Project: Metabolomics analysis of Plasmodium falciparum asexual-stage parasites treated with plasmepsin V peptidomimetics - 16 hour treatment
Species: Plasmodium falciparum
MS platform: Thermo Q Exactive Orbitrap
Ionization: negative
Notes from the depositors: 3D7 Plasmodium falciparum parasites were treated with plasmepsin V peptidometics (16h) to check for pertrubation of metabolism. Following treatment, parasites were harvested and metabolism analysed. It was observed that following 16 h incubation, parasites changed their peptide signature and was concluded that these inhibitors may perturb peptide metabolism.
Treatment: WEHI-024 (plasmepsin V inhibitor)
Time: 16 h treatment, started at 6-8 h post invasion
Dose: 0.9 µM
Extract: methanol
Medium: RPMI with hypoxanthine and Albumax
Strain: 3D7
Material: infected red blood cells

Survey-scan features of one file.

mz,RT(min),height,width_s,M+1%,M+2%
279.019,22.03,5.5e4,20,-,-
189.073,22.04,9.0e4,16,12,-
260.874,22.06,2.2e5,13,-,-
408.929,22.06,1.2e5,10,-,-
430.910,22.06,5.1e4,10,-,-
251.042,22.06,4.9e4,16,-,-
158.925,22.08,9.2e4,18,-,-
294.849,22.10,8.3e4,13,-,-
257.865,22.10,4.9e4,6,-,-
146.921,22.11,6.1e4,13,-,-
276.839,22.11,5.4e4,12,-,-
264.952,22.49,2.7e5,156,-,-
96.960,22.49,1.1e5,21,-,-
94.993,22.56,6.5e4,15,-,-
185.091,22.63,5.6e4,13,-,-
285.038,22.66,9.0e4,18,11,-
203.089,22.66,6.9e4,18,19,-
281.023,22.66,6.4e4,18,-,-
219.067,22.68,2.2e5,18,-,-
96.970,22.68,2.1e5,270,-,-
265.057,22.68,4.8e4,17,-,-
94.993,22.71,7.2e4,15,-,-
96.960,22.73,9.1e4,37,-,-
250.948,23.04,5.5e4,185,-,-
94.993,23.06,8.0e4,18,-,-
120.972,23.09,6.5e4,234,-,-
292.869,23.30,4.9e4,73,-,-
96.961,23.32,5.7e4,7,-,-
94.993,23.42,9.6e4,38,-,-
172.971,23.45,7.8e4,237,-,-
96.960,23.52,7.3e4,29,-,-
226.896,23.66,8.0e4,89,-,-
271.082,24.04,7.7e4,27,-,-
131.083,24.05,1.9e5,24,-,-
195.087,24.05,1.8e5,28,8,-
295.034,24.05,1.0e5,31,-,-
347.217,24.05,7.4e4,19,-,-
213.085,24.05,6.8e4,27,17,18
385.163,24.07,5.9e4,20,-,-
309.030,24.07,5.3e4,25,-,-
303.030,24.11,6.0e4,30,-,-
96.960,24.24,6.6e4,44,-,-
168.961,24.69,1.0e5,239,-,-
96.960,24.86,5.6e4,39,-,-
94.993,25.00,8.5e4,7,-,-
94.993,25.38,9.7e4,48,-,-
96.960,25.52,5.3e4,30,-,-
229.888,26.03,5.7e4,129,-,-
96.960,26.27,5.0e4,64,-,-
134.961,26.37,6.7e4,399,-,-
148.962,26.55,1.4e5,181,-,-
222.930,26.74,7.8e4,168,-,-
238.908,26.79,9.1e4,164,-,-
164.940,26.82,1.9e5,184,-,-
249.884,26.84,6.2e4,90,-,-
190.919,26.94,2.5e5,182,-,-
256.891,26.94,2.4e5,177,-,-
140.966,27.13,6.4e4,57,-,-
188.955,27.16,6.2e4,178,17,-
296.884,27.18,6.6e4,25,-,-
232.896,27.20,1.0e5,24,-,-
285.878,27.20,7.0e4,14,-,-
322.862,27.22,8.9e4,23,-,-
388.834,27.22,6.7e4,12,-,-
252.892,27.23,8.4e4,17,-,-
244.905,27.25,6.4e4,18,20,-
362.855,27.25,5.8e4,12,-,-
338.861,27.25,5.3e4,11,-,-
235.905,27.27,1.4e5,15,-,-
305.875,27.27,5.5e4,12,-,-
247.911,27.27,5.1e4,12,24,-
227.916,27.27,4.7e4,11,-,-
306.898,27.29,1.1e5,19,-,-
180.958,27.29,7.2e4,20,19,-
204.914,27.29,4.9e4,28,-,-
262.908,27.30,2.3e5,19,-,-
255.901,27.30,1.7e5,13,-,-
202.919,27.30,6.9e4,14,-,-
288.887,27.32,2.1e5,13,-,-
341.869,27.34,1.2e5,10,-,-
246.930,27.34,7.2e4,17,-,-
394.851,27.35,2.9e5,12,6,-
308.883,27.35,1.2e5,14,-,-
258.909,27.35,9.7e4,12,-,-
414.847,27.35,6.4e4,11,-,-
300.894,27.35,4.6e4,10,39,-
291.895,27.37,2.8e5,11,3,-
344.878,27.37,2.1e5,9,-,-
311.892,27.37,1.7e5,10,-,-
364.874,27.37,1.6e5,8,-,-
434.844,27.37,1.3e5,14,-,-
361.866,27.37,9.2e4,12,-,-
447.834,27.37,6.6e4,9,7,-
194.906,27.37,5.4e4,33,-,-
333.882,27.37,4.7e4,10,-,-
303.903,27.37,4.6e4,8,-,-
347.886,27.39,1.5e5,8,9,-
500.816,27.39,1.4e5,11,-,-
397.860,27.39,1.3e5,9,-,-
238.913,27.39,1.2e5,11,-,-
367.882,27.39,1.1e5,9,-,-
450.843,27.39,9.0e4,6,-,-
606.780,27.39,5.8e4,10,-,-
467.830,27.39,4.8e4,8,38,-
250.921,27.39,4.8e4,11,-,-
116.929,27.41,2.1e5,247,-,-
417.856,27.41,9.1e4,9,-,-
146.966,27.46,5.6e4,4,-,-
236.106,27.47,5.1e4,23,-,-
294.179,27.49,1.6e5,22,13,-
109.041,27.49,5.6e4,8,-,-
278.148,27.51,5.7e4,11,-,-
172.958,27.54,6.0e4,12,-,-
377.983,27.56,5.3e4,12,-,-
224.916,27.57,6.8e4,33,-,-
264.909,27.57,5.9e4,30,-,-
330.881,27.57,4.9e4,22,-,-
370.873,27.60,7.0e4,19,-,-
436.845,27.60,6.2e4,27,-,-
135.945,27.60,4.8e4,9,-,-
389.877,27.64,5.3e4,5,-,-
612.798,27.65,2.6e5,10,-,-
347.886,27.65,2.4e5,12,-,-
367.882,27.65,1.8e5,9,-,-
171.139,27.67,1.9e5,31,-,-
824.727,27.67,1.6e5,9,-,-
930.691,27.67,6.7e4,9,-,-
262.141,27.67,5.4e4,7,-,-
170.997,27.67,5.2e4,4,-,-
281.140,27.67,4.9e4,7,-,-
112.986,27.68,2.3e5,7,-,-
96.970,27.68,1.7e5,25,-,-
185.155,27.68,1.6e5,6,-,-
546.824,27.68,1.5e5,25,-,-
199.007,27.68,9.5e4,9,-,-
257.176,27.68,8.7e4,6,-,-
718.762,27.68,8.5e4,9,-,-
491.309,27.68,5.4e4,6,-,-
183.139,27.68,5.0e4,7,-,-
98.967,27.68,5.0e4,7,-,-
652.789,27.70,7.5e4,8,-,-
94.993,27.70,7.5e4,16,-,-
129.092,27.70,5.4e4,29,-,-
211.134,27.70,5.4e4,29,-,-
171.103,27.70,4.9e4,5,-,-
233.103,27.70,4.9e4,8,-,-
531.255,27.71,2.5e5,12,-,-
533.253,27.71,2.5e5,13,30,-
257.212,27.71,4.9e4,9,-,-
514.406,27.71,4.8e4,10,-,-
590.815,27.73,6.2e4,12,-,-
714.478,27.73,4.6e4,7,-,-
158.944,27.74,6.1e4,8,-,-
255.196,27.74,5.4e4,11,-,-
532.258,27.76,9.6e4,9,-,-
96.977,27.76,6.0e4,11,-,-
356.904,27.78,9.3e4,5,-,-
143.071,27.78,7.6e4,10,-,-
695.510,27.78,6.0e4,15,-,-
268.925,27.79,2.0e5,16,-,-
220.147,27.79,1.6e5,12,-,-
378.886,27.79,1.3e5,23,-,-
312.011,27.79,8.2e4,7,-,-
129.056,27.79,8.0e4,19,-,-
157.087,27.79,6.7e4,10,-,-
152.035,27.79,6.2e4,13,-,-
115.076,27.81,1.3e5,6,-,-
154.087,27.81,9.9e4,13,-,-
292.192,27.81,9.8e4,16,-,-
95.980,27.81,9.1e4,8,-,-
225.206,27.81,8.8e4,7,-,-
242.082,27.81,8.5e4,7,-,-
221.155,27.82,1.6e5,18,-,-
133.066,27.82,1.1e5,21,-,-
168.050,27.82,9.4e4,19,-,-
235.121,27.84,1.6e5,21,-,-
250.037,27.84,1.2e5,16,-,-
206.155,27.84,1.0e5,11,-,-
663.259,27.84,7.3e4,13,-,-
494.868,27.84,7.3e4,15,-,-
623.241,27.85,8.2e4,4,-,-
145.123,27.87,2.0e5,22,-,-
617.467,27.87,9.9e4,5,-,-
306.077,27.87,8.9e4,27,-,-
714.477,27.87,7.9e4,12,-,-
314.270,27.87,7.4e4,17,-,-
677.437,27.87,5.2e4,9,-,-
150.998,27.87,4.6e4,5,-,-
495.324,27.88,2.1e5,20,-,-
492.871,27.88,1.6e5,14,-,-
488.878,27.88,9.8e4,10,-,-
228.171,27.88,7.0e4,7,-,-
126.905,27.88,4.7e4,9,-,-
440.887,27.90,6.6e4,26,-,-
207.150,27.91,2.3e5,26,-,-
225.198,27.91,2.3e5,7,-,-
286.178,27.91,1.6e5,5,-,-
160.077,27.91,1.3e5,6,-,-
155.083,27.91,1.1e5,13,-,-
274.181,27.91,8.4e4,17,-,-
